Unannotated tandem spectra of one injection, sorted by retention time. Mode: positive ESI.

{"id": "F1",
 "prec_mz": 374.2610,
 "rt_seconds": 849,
 "mz_array": [91.0508,125.0661,147.0278,177.0741,215.1043,231.1415,291.1679,315.1935,317.1201,357.0698,374.2627],
 "intensity_array": [74,100,47,47,100,47,71,61,47,50,61]}

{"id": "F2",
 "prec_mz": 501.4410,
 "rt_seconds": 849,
 "mz_array": [69.0683,96.0774,135.0821,135.0920,187.1024,189.1344,206.1128,295.1752,335.7996,457.2606,484.3775],
 "intensity_array": [38,33,30,50,29,50,100,100,33,32,30]}

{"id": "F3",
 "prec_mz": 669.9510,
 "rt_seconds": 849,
 "mz_array": [140.1005,154.1342,167.1809,196.1746,255.2414,401.2146,419.3005,433.3170,445.3046,503.3203,607.5695,621.4478,626.5520,628.4653,633.5018,634.5262,636.2701,657.8502],
 "intensity_array": [29,29,29,29,34,34,32,29,56,40,40,31,34,34,31,100,34,63]}

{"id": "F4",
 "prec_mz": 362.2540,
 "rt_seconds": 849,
 "mz_array": [101.0764,105.0686,158.1145,270.7437,305.1500,345.1703],
 "intensity_array": [68,45,73,55,59,100]}

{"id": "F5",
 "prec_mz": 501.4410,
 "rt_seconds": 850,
 "mz_array": [124.0857,135.0739,135.0817,137.1217,165.0369,167.0469,224.1214,295.1589,295.1748,455.5380,460.3626,461.3637,461.3838,485.4017],
 "intensity_array": [14,33,12,13,15,12,39,30,100,51,14,29,13,19]}

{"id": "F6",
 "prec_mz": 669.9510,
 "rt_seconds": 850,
 "mz_array": [100.0833,135.0968,324.2995,334.2834,386.2590,499.0255,573.4665,589.4528,633.5110,634.5115,634.5318,635.5135,669.9454],
 "intensity_array": [10,10,10,13,13,17,9,9,10,14,17,9,100]}

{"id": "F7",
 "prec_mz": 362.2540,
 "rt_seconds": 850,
 "mz_array": [122.0946,159.0321,270.1742,305.1577,317.1872,317.2197,317.8048,344.0156],
 "intensity_array": [70,37,37,100,59,44,41,35]}

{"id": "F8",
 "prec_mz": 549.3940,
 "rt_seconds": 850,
 "mz_array": [79.0591,149.1210,177.0442,203.0600,238.1838,267.1171,305.0713,355.2755,355.2866,356.2875,377.2559,377.2722,378.2598,383.3175,405.2932,465.2804,504.1778],
 "intensity_array": [43,37,39,27,40,33,31,31,63,100,30,78,39,64,78,30,31]}

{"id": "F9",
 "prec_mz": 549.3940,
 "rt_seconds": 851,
 "mz_array": [127.1080,127.1132,155.1451,243.1308,265.1823,339.2622,345.2120,355.2837,356.3085,377.2617,377.2854,383.3131,384.3253,405.2897,411.0333,433.3062,450.2598,503.3253],
 "intensity_array": [15,29,12,25,22,23,13,81,25,100,97,42,13,42,51,13,12,13]}

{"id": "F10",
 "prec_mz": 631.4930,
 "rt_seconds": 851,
 "mz_array": [121.0963,155.1046,266.1209,280.1946,319.2276,319.2364,337.2149,389.2914,405.2465,459.4193,527.4524,550.9557,571.5102,585.3173,613.5557,619.6528,631.4952],
 "intensity_array": [4,5,6,4,4,15,4,4,5,5,4,5,4,4,4,4,100]}

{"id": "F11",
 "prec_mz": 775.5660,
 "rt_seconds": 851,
 "mz_array": [339.3808,518.4219,539.5255,613.5129,714.6628,755.4775,757.4760],
 "intensity_array": [61,55,79,76,55,100,82]}

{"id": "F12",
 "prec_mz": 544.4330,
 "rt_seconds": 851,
 "mz_array": [88.0549,127.1112,155.1451,172.1689,355.2874,356.2931,383.3119,383.3256,384.3139,384.3340,415.0771,417.4011,461.2404,503.4140,527.4956],
 "intensity_array": [6,11,6,6,100,7,61,18,12,8,10,6,7,6,9]}

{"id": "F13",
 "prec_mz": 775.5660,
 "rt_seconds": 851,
 "mz_array": [100.1136,329.3204,391.3178,399.3409,544.4656,563.3707,582.3803,605.4772,617.5154,645.4987,671.5947,697.3122,697.5123,697.6517,712.5657,739.5116,775.5634],
 "intensity_array": [4,4,4,8,6,7,4,4,11,4,8,4,7,5,4,6,100]}

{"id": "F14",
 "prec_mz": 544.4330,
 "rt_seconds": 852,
 "mz_array": [81.0688,81.0774,95.0883,109.0995,137.1380,155.1432,155.1556,172.1647,355.2721,355.2860,356.2795,379.9414,383.3167,383.3351,384.3193,460.2278,503.4167,517.3072],
 "intensity_array": [6,8,13,9,11,14,35,7,32,94,13,17,100,29,13,7,7,13]}

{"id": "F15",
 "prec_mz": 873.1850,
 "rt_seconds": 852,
 "mz_array": [117.0987,224.1630,326.2258,557.5126,585.3232,601.2226,605.5662,607.6707,643.6010,795.1696,816.0568,839.6508,845.0612,873.1743],
 "intensity_array": [13,5,9,6,5,5,5,5,5,5,20,6,5,100]}

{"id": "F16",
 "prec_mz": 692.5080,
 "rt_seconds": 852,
 "mz_array": [115.0800,117.0945,151.0692,225.1169,228.1567,297.1626,303.1628,505.3345,549.4227,550.4102,573.5090,612.7255,632.3227,637.2548,637.3968,648.4484],
 "intensity_array": [63,61,47,63,55,47,76,47,53,87,63,53,100,47,87,63]}

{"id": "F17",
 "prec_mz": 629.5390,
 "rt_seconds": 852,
 "mz_array": [117.0805,193.0802,199.1653,335.0831,416.2760,441.0229,531.4842,583.4203,590.2973,594.4159,619.4407,629.5458],
 "intensity_array": [6,7,7,7,16,10,7,9,7,21,16,100]}

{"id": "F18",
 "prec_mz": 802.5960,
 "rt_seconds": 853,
 "mz_array": [91.0565,99.0788,109.1003,217.1357,227.1314,299.2707,344.1062,483.3424,483.3631,539.8517,610.4597,631.5715,649.0775,656.5833,717.5811,743.6459,758.5687,802.6072],
 "intensity_array": [5,6,5,7,5,9,6,5,16,5,8,9,5,6,7,5,5,100]}

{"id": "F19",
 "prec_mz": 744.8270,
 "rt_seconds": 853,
 "mz_array": [173.1213,198.9932,212.9646,235.2030,265.2076,433.3773,465.3859,489.3593,526.3434,600.5099,602.5491,616.4339,656.4608,698.5889,709.6036,740.4575],
 "intensity_array": [81,69,91,56,62,75,56,56,56,56,59,59,66,62,59,100]}

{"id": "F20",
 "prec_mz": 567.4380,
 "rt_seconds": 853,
 "mz_array": [117.9653,133.0865,273.1109,283.2711,284.2504,289.1964,307.0938,310.2198,324.9122,327.2075,381.3410,473.4841,476.2083,486.9322,507.1947],
 "intensity_array": [48,61,39,34,30,28,28,30,30,44,36,67,100,78,39]}

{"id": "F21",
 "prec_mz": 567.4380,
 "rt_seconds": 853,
 "mz_array": [133.0798,175.1324,177.1604,279.1407,341.3441,445.4351,494.4686,527.4314,531.4801,557.8836],
 "intensity_array": [81,96,73,73,81,73,73,100,100,85]}

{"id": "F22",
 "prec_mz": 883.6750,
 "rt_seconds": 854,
 "mz_array": [133.0840,251.0891,310.1945,497.2829,794.2657,803.6724,822.9888,847.5833,883.6693],
 "intensity_array": [8,5,4,5,11,5,4,4,100]}

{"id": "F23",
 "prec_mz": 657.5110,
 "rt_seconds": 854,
 "mz_array": [133.0837,135.1212,192.1710,221.1371,280.2688,301.1046,397.0548,399.2870,416.2470,418.2728,459.2826,577.4888,611.4609,616.5418,616.9739,645.2129,657.5081],
 "intensity_array": [6,12,5,6,5,8,5,11,5,6,5,8,11,13,7,9,100]}

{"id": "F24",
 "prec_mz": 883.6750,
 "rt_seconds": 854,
 "mz_array": [101.0605,151.1518,229.2045,349.2744,363.3605,512.4329,587.4672,709.5052,752.4813,797.5922,802.3401,821.5301,848.5066,851.5566,866.6605,883.6690],
 "intensity_array": [5,4,4,5,4,4,7,4,6,5,5,4,6,4,4,100]}

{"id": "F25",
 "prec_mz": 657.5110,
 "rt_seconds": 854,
 "mz_array": [59.0503,96.0861,193.0880,214.1568,335.2286,339.2884,356.2516,413.2842,443.2591,459.2818,490.2404,548.3128,594.5813,595.3486,612.2884,637.5629,644.9205,657.5020],
 "intensity_array": [9,7,16,9,9,8,13,7,7,8,9,7,10,7,9,14,9,100]}

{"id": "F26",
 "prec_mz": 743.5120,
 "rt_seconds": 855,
 "mz_array": [57.0392,135.0899,231.1404,266.1562,302.2080,323.2123,342.2115,347.1085,380.2483,438.2843,470.3600,487.3126,532.4127,554.8628,563.3895,598.0494,656.9361,689.1824],
 "intensity_array": [40,28,29,39,28,64,26,33,28,38,100,33,36,36,28,31,29,51]}

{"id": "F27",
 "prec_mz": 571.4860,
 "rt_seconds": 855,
 "mz_array": [89.0617,258.9248,318.2233,323.1064,415.4986,509.2949,555.5140],
 "intensity_array": [56,79,79,46,100,95,56]}

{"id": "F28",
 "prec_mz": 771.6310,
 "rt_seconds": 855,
 "mz_array": [130.0969,171.1011,225.1453,241.2173,261.2177,277.1021,343.1421,409.2515,431.3207,475.7577,491.3737,554.3785,554.8796,575.0822,580.4797,601.3616,620.4939,743.5930],
 "intensity_array": [44,36,24,28,26,31,23,26,46,33,23,35,47,31,29,41,100,26]}

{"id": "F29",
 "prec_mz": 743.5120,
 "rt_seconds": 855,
 "mz_array": [177.1183,186.1221,322.2119,370.8031,380.2401,409.7676,462.3847,483.3744,495.8240,496.3312,497.3060,511.3322,525.8613,612.9086,632.4143,632.9498,720.4769,743.5215],
 "intensity_array": [80,32,44,32,34,37,37,37,48,100,44,83,53,49,32,65,34,51]}

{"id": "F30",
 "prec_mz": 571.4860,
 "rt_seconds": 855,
 "mz_array": [125.0608,147.0435,310.1973,387.2118,394.3030,399.2030,428.2384,430.3583,483.4213,525.1955,560.6382],
 "intensity_array": [76,66,69,83,76,69,62,100,79,79,69]}

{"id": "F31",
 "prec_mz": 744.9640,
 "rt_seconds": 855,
 "mz_array": [57.0337,197.1195,198.0903,329.2073,337.2025,436.3662,483.3669,491.4391,518.4591,522.6462,591.8940,600.5448,603.5119,624.5026,642.5795,645.4337,665.8191,699.3770],
 "intensity_array": [49,26,36,39,26,100,28,30,26,38,30,38,26,29,35,29,32,32]}

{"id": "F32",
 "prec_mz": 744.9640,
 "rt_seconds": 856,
 "mz_array": [223.1420,231.1435,302.2083,376.3361,438.7918,453.2580,487.3187,489.3886,490.3086,521.4667,580.4795,587.5120,683.6258,713.4288,721.9633,731.6353,744.9692],
 "intensity_array": [19,22,26,22,20,20,18,100,21,18,21,26,48,28,20,20,28]}

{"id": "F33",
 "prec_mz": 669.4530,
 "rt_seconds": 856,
 "mz_array": [99.0802,147.0609,233.9359,235.0831,276.1079,332.2157,367.2722,377.7001,385.0934,400.9916,466.4362,468.4038,547.9387,573.4243,669.4615],
 "intensity_array": [5,4,3,4,5,3,3,4,15,4,4,3,4,4,100]}

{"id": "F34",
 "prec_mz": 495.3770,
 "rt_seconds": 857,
 "mz_array": [59.0653,87.0425,89.0559,114.0534,115.0418,115.0561,120.0899,136.1197,177.1183,187.0427,314.8034,395.2417,436.1410,436.3434,449.3861,449.4133,455.1747],
 "intensity_array": [43,57,55,86,57,52,90,50,100,43,50,71,43,43,86,67,62]}

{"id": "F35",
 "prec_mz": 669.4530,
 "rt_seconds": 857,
 "mz_array": [67.0544,159.0055,222.0937,223.0615,225.1961,255.0894,263.0929,397.2452,439.1452,589.5747,603.7899,633.4948,633.5208,641.6440,651.4971,652.5029,669.4621],
 "intensity_array": [4,5,4,4,9,7,5,6,6,4,5,4,4,4,4,5,100]}

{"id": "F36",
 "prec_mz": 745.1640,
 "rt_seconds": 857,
 "mz_array": [170.0920,264.1695,264.2014,381.2484,389.2451,419.2214,542.4099,547.3382,547.4789,563.3907,589.5212,590.1708,642.5607,653.4183,665.5247,680.0494,709.5773,745.1722],
 "intensity_array": [5,5,5,4,4,3,3,3,3,6,3,3,4,6,4,3,4,100]}

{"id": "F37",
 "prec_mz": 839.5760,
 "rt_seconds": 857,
 "mz_array": [100.1136,166.1293,448.3499,552.9185,627.2142,659.4474,698.6293,701.8552,731.6414,794.5410,797.6719,798.9822,803.5917,834.7618,839.5693],
 "intensity_array": [4,12,4,5,4,4,4,9,4,4,5,4,26,4,100]}

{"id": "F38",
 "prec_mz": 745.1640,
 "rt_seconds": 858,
 "mz_array": [136.1189,174.0266,175.1170,195.0986,205.1270,235.1961,308.2226,312.7401,349.1661,355.0692,409.2285,454.6830,473.2592,606.5563,641.5888,688.6185,732.9639,745.1749],
 "intensity_array": [2,3,3,2,3,12,5,2,3,3,3,3,2,7,4,3,3,100]}

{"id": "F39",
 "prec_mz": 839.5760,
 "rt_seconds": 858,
 "mz_array": [93.0726,100.1205,107.0824,117.0895,121.1008,290.2334,399.8258,437.3223,461.9568,483.3546,517.3345,566.3418,569.7930,601.9523,615.4945,796.3729,805.8752,839.5743],
 "intensity_array": [5,6,5,6,4,5,4,5,4,4,5,6,5,5,4,10,4,100]}

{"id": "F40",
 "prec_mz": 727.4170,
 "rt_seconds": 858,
 "mz_array": [102.0586,164.0082,214.0884,431.0868,496.4346,651.4700,681.5490,685.4222,686.4280,698.2560],
 "intensity_array": [70,100,80,83,70,100,80,67,67,83]}

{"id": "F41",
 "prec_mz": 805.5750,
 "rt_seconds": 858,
 "mz_array": [100.1181,253.8251,351.2420,417.1655,424.2149,437.2712,451.2837,570.3122,578.3513,614.4733,617.4785,648.4472,673.4528,720.5082,742.5308,791.7752,803.2408,805.5764],
 "intensity_array": [4,6,4,3,3,3,3,3,4,4,4,4,5,3,3,4,4,100]}

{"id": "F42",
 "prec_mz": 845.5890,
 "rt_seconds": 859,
 "mz_array": [74.0981,101.0583,117.0901,119.0840,206.0065,351.2156,369.1265,462.8572,512.6099,544.4399,563.3813,613.8865,722.5129,727.4832,765.5099,821.8779,833.5505,845.5988],
 "intensity_array": [5,5,6,7,5,6,5,5,9,6,6,5,7,6,6,7,5,100]}

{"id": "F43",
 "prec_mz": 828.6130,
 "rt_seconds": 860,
 "mz_array": [59.0588,185.1110,250.0414,351.1497,359.0811,394.1620,407.2278,482.1189,545.3235,571.5209,659.5883,673.1143,691.9772,730.6394,765.3346,781.6301,801.2341,828.6174],
 "intensity_array": [9,10,8,8,11,15,11,11,9,9,9,8,12,11,9,12,12,100]}

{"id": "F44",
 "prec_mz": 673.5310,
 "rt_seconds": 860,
 "mz_array": [97.0648,99.0846,100.0787,149.0295,185.0887,243.1235,268.9619,280.2639,297.2499,309.2086,459.2933,509.4499,553.4109,572.5103,574.9504,605.6391,614.5637,629.3025],
 "intensity_array": [40,37,50,33,100,48,43,33,37,73,60,48,37,48,40,60,40,45]}

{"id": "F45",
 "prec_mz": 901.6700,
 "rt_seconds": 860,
 "mz_array": [446.2860,467.3814,503.4129,590.7343,658.6100,675.2677,737.7145,793.4542],
 "intensity_array": [40,40,49,42,34,36,100,38]}

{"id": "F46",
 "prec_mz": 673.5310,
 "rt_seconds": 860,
 "mz_array": [124.0849,179.1812,217.1237,223.2051,225.1852,252.1674,280.0895,307.1476,329.2030,338.8482,414.2776,431.2677,460.2859,503.4335,638.5222,643.4427,655.5588,673.5234],
 "intensity_array": [23,24,33,33,24,63,27,27,23,48,23,26,24,33,27,41,36,100]}

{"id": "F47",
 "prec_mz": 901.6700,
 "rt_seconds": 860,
 "mz_array": [373.1819,452.3156,569.0157,622.5754,641.6124,668.6259,676.9524,692.4731,745.1662,758.5875,773.5923,799.3638,835.9021,839.7071,840.6285,901.6606],
 "intensity_array": [6,6,6,6,6,7,5,9,5,6,5,6,6,5,5,100]}

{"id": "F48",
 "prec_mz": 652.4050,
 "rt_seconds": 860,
 "mz_array": [98.1037,113.0555,228.1686,241.2165,281.2195,304.7044,358.1299,493.1970,495.2668,526.4184,551.3196,551.3344,553.3409,563.3466,586.1379,607.4008,608.3809,608.4122],
 "intensity_array": [31,19,25,25,34,100,22,23,19,19,19,20,22,20,21,23,30,27]}

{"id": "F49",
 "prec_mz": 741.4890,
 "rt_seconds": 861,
 "mz_array": [117.0960,180.1411,257.1256,281.2135,284.8736,373.2405,400.7509,421.1795,423.3053,468.3268,470.2381,487.3105,554.3602,612.4114,633.5107,664.4613,715.4669,741.4807],
 "intensity_array": [18,23,28,20,24,18,17,17,20,19,17,18,19,33,23,19,22,100]}

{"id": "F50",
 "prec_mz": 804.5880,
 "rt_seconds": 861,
 "mz_array": [91.0559,277.2154,403.9376,409.2638,459.2935,653.4482,673.1156,683.0230,744.6193,749.4449,756.4962,787.7171,790.3674,804.5978],
 "intensity_array": [10,11,11,11,23,12,16,11,10,12,20,14,10,100]}

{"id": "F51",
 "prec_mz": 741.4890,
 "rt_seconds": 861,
 "mz_array": [117.0989,185.0808,206.7858,209.1291,247.0667,247.0805,365.1918,410.2674,447.2950,485.2638,532.0470,563.3562,571.4402,599.4038,683.5481,698.9919,723.6918,741.4944],
 "intensity_array": [4,3,5,3,21,18,3,6,4,3,3,5,4,3,4,9,3,100]}

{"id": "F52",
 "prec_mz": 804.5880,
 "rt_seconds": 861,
 "mz_array": [74.1010,279.2416,415.0358,447.8992,483.0500,548.3871,563.3923,583.2211,638.8699,639.4188,665.5084,746.4276,787.6011,799.8889,804.5914],
 "intensity_array": [20,15,14,33,15,23,19,15,15,14,18,20,20,23,100]}

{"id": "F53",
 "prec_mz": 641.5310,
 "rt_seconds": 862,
 "mz_array": [93.0739,208.9220,301.2246,397.2829,411.4380,415.2499,553.4619,580.4073,594.3715,596.5090,612.2521,624.5223],
 "intensity_array": [60,70,67,93,83,67,100,63,67,60,60,63]}

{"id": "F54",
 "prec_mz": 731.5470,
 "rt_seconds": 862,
 "mz_array": [87.0740,265.1649,274.1883,303.2767,326.2078,393.2048,475.3274,482.4619,543.1804,559.1281,599.5475,609.5685,615.5401,630.5637,642.5851,647.4840,670.8886,717.9650],
 "intensity_array": [45,55,55,60,71,50,48,86,76,64,43,43,45,100,69,43,50,93]}

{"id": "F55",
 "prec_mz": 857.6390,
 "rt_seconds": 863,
 "mz_array": [129.1652,149.1058,194.0801,391.2947,418.2544,463.4305,511.2266,597.3472,615.4945,773.5288,789.6429,818.5636,822.5629,848.5912,857.6379],
 "intensity_array": [9,5,10,6,8,6,15,6,6,12,5,8,8,10,100]}

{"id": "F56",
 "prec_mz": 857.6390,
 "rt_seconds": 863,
 "mz_array": [175.1426,260.0942,335.2170,379.1520,441.3031,584.2657,659.3873,688.4651,754.1570,769.0789,769.6880,777.5811,803.0454,813.3714],
 "intensity_array": [100,32,44,33,54,42,32,42,40,33,37,32,32,58]}

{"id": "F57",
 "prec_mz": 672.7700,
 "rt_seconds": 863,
 "mz_array": [165.0897,215.1765,342.0217,344.0309,348.9635,351.2300,413.2788,459.2738,460.2820,497.3348,585.5755,638.5069,656.5440,658.8895,668.8067,672.7679],
 "intensity_array": [14,14,13,13,27,15,12,12,15,14,34,13,16,22,42,100]}

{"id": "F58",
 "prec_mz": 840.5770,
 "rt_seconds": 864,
 "mz_array": [117.0885,283.2010,309.2831,431.3470,468.8128,522.4471,583.4770,660.5508,672.9921,690.3454,700.3943,737.6117,738.1329,763.8096,803.6031,804.5970,804.6296,840.5831],
 "intensity_array": [8,19,8,9,8,8,15,12,9,8,8,11,8,10,16,18,11,100]}

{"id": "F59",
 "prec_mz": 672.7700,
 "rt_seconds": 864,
 "mz_array": [123.1209,125.1302,133.0851,142.1730,151.1078,173.1367,194.1130,290.1721,309.1924,427.3115,439.2947,440.7922,459.2838,473.4442,501.4634,613.5480,614.3354,672.7763],
 "intensity_array": [27,13,34,11,16,12,27,15,14,13,33,12,48,15,12,14,15,100]}

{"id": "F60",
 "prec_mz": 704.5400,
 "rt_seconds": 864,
 "mz_array": [133.0893,239.1238,245.1532,292.1649,325.2218,334.1087,364.1880,387.2955,422.5017,464.3704,477.3516,563.5131,604.5108,607.4069,650.6030,658.3128,660.2967,704.5421],
 "intensity_array": [8,7,8,7,8,14,11,6,9,7,8,7,6,8,7,8,6,100]}

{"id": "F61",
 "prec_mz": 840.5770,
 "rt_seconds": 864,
 "mz_array": [283.1854,299.2128,413.1861,489.3441,603.5787,658.5674,679.4331,684.5403,753.4815,756.5817,759.0038,783.5276,804.5982,804.6306,805.6143,813.6340,823.7743,840.5858],
 "intensity_array": [7,5,8,5,5,6,7,8,12,9,6,6,11,6,11,9,7,100]}

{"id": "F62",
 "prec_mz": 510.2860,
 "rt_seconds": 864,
 "mz_array": [89.0669,120.0873,125.1302,132.0023,132.0799,133.0822,136.0385,136.0457,177.1027,197.9291,248.1657,249.1686,300.1621,385.1733,398.1802,399.2022,425.2670,500.7289],
 "intensity_array": [12,18,8,15,56,14,7,7,11,12,100,9,10,7,9,8,8,8]}

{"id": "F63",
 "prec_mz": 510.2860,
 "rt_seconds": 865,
 "mz_array": [111.0396,117.0480,130.0668,132.0719,132.0807,133.0843,133.0901,136.0435,137.0426,211.1513,229.1037,248.1628,249.1787,251.0680,296.6877,365.2275,398.1831,405.0128],
 "intensity_array": [7,7,7,20,48,5,8,25,6,5,5,100,10,5,7,6,16,13]}

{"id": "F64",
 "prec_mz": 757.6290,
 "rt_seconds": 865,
 "mz_array": [281.0646,497.5911,545.3359,641.2205,683.6034,739.6575,741.5403,757.6278],
 "intensity_array": [20,10,10,9,10,13,9,100]}

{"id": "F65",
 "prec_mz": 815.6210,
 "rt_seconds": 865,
 "mz_array": [207.9849,221.0884,283.2992,323.1295,333.2444,345.1884,464.2749,502.8204,504.3834,612.5981,637.0650,713.6778,729.0212,731.5345,747.6193,768.7183,771.6223,815.6262],
 "intensity_array": [6,4,5,3,4,5,4,5,5,4,4,4,4,4,5,4,8,100]}

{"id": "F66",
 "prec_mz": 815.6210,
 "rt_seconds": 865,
 "mz_array": [59.0501,158.9653,287.1554,311.2050,319.1480,369.3764,519.2820,673.1153,680.6163,742.4935,769.4941,771.5831,801.5790,815.6141],
 "intensity_array": [11,13,8,9,7,7,7,14,8,9,8,8,10,100]}

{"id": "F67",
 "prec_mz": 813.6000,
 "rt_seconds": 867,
 "mz_array": [59.0506,117.0905,193.1386,341.0079,377.2697,436.1056,544.4717,588.1151,595.7357,600.4239,656.5367,725.4600,755.6619],
 "intensity_array": [61,61,73,55,58,58,55,94,100,61,82,64,61]}

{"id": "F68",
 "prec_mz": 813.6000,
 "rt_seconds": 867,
 "mz_array": [265.1130,286.7660,304.0246,314.0565,326.1690,410.9061,427.4073,436.2071,449.4122,467.9965,532.4177,625.5092,655.4626,671.8651,722.5717,728.4839,735.5242,753.4905],
 "intensity_array": [54,28,21,26,21,23,20,21,21,19,20,21,100,21,19,25,19,33]}

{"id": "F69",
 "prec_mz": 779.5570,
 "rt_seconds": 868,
 "mz_array": [148.0027,231.0651,243.1634,253.2896,298.1090,349.1149,479.3666,545.7014,578.5337,590.4489,618.5909,649.4489,649.4837,650.4740,698.6744,734.5817,752.5212,779.5630],
 "intensity_array": [1,1,2,2,2,2,1,2,2,2,2,2,3,1,2,1,1,100]}

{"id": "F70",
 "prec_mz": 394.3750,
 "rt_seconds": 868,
 "mz_array": [89.0579,109.1017,185.0117,195.1253,195.1381,262.1809,363.1830,377.1537,387.1644],
 "intensity_array": [67,42,100,40,49,56,44,44,51]}

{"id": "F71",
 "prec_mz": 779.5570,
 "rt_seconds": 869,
 "mz_array": [127.1546,175.1353,313.2693,324.1886,365.2348,367.2462,507.3664,518.7344,521.2532,523.3327,547.3899,553.3788,600.5635,649.4414,649.4685,699.5796,733.5591,779.5624],
 "intensity_array": [2,2,2,3,2,2,2,4,2,3,2,2,5,2,2,2,2,100]}

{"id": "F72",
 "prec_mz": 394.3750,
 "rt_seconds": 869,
 "mz_array": [178.1053,195.1205,257.8498,310.2450],
 "intensity_array": [100,72,66,86]}

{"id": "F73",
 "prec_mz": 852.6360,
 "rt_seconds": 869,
 "mz_array": [233.1798,477.2967,527.4631,556.5750,585.5208,608.5638],
 "intensity_array": [56,100,72,58,75,64]}

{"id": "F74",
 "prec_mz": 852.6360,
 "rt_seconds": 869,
 "mz_array": [247.1658,255.2293,259.0822,283.3136,397.1512,505.4695,598.1836,721.8029,745.0209,748.1312,772.6682,824.8686,852.6420],
 "intensity_array": [5,4,4,7,4,6,6,6,4,7,4,4,100]}

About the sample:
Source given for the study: cover crops
Preparation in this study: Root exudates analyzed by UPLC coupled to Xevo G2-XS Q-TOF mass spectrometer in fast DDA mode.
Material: root exudate
Study: CoverCrop RootExudates LCMS/MS DDA
